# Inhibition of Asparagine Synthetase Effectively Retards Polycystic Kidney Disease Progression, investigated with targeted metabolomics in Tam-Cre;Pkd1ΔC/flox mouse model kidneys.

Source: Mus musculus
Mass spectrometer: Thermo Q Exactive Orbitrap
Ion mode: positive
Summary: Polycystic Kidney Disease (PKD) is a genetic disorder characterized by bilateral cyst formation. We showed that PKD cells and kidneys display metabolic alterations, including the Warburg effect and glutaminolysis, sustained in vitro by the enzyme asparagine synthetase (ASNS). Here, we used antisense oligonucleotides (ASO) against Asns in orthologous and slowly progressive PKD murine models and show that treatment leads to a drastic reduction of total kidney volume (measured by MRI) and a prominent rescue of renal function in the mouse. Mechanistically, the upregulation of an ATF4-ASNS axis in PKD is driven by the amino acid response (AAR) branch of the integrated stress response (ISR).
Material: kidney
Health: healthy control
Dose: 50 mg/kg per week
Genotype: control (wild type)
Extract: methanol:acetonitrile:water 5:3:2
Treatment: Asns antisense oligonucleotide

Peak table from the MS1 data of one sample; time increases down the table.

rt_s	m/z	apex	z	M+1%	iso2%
147	714.973	3.0e5	2	89	-
147	751.991	1.8e5	2	57	-
147	810.558	1.4e5	-	-	-
147	521.308	1.3e5	-	-	-
147	737.989	1.3e5	-	-	-
147	712.495	7.8e5	2	77	-
147	516.353	3.2e5	-	-	-
147	570.421	1.8e5	-	-	-
147	492.663	1.8e5	-	-	-
147	617.758	1.3e5	-	-	-
148	502.293	1.7e6	1	28	-
148	705.487	1.0e6	2	62	-
148	690.482	9.5e5	2	57	-
148	727.500	8.4e5	2	73	-
148	472.327	4.3e5	1	33	-
148	707.965	4.0e5	2	70	-
148	729.978	3.7e5	2	61	-
148	722.505	3.6e5	1	30	-
148	692.959	3.0e5	2	80	-
148	670.946	2.9e5	-	-	-
148	366.321	2.3e5	1	23	-
148	477.282	1.9e5	-	-	-
148	526.395	1.8e5	-	-	-
148	524.275	1.5e5	-	-	-
148	647.109	1.4e5	3	101	-
148	588.408	1.3e5	3	87	-
148	632.434	1.3e5	3	130	-
148	415.303	1.3e5	-	-	-
148	776.573	1.2e5	-	-	-
148	380.301	1.2e5	-	-	-
148	139.988	1.2e5	-	-	-
148	443.807	1.2e5	2	51	-
148	662.451	1.1e5	-	-	-
148	727.461	1.1e5	-	-	-
148	668.469	5.6e5	2	82	-
148	482.369	1.9e5	-	-	-
148	487.324	1.3e5	-	-	-
148	683.474	8.8e5	2	69	-
148	685.952	3.9e5	2	57	-
148	678.479	3.5e5	1	41	-
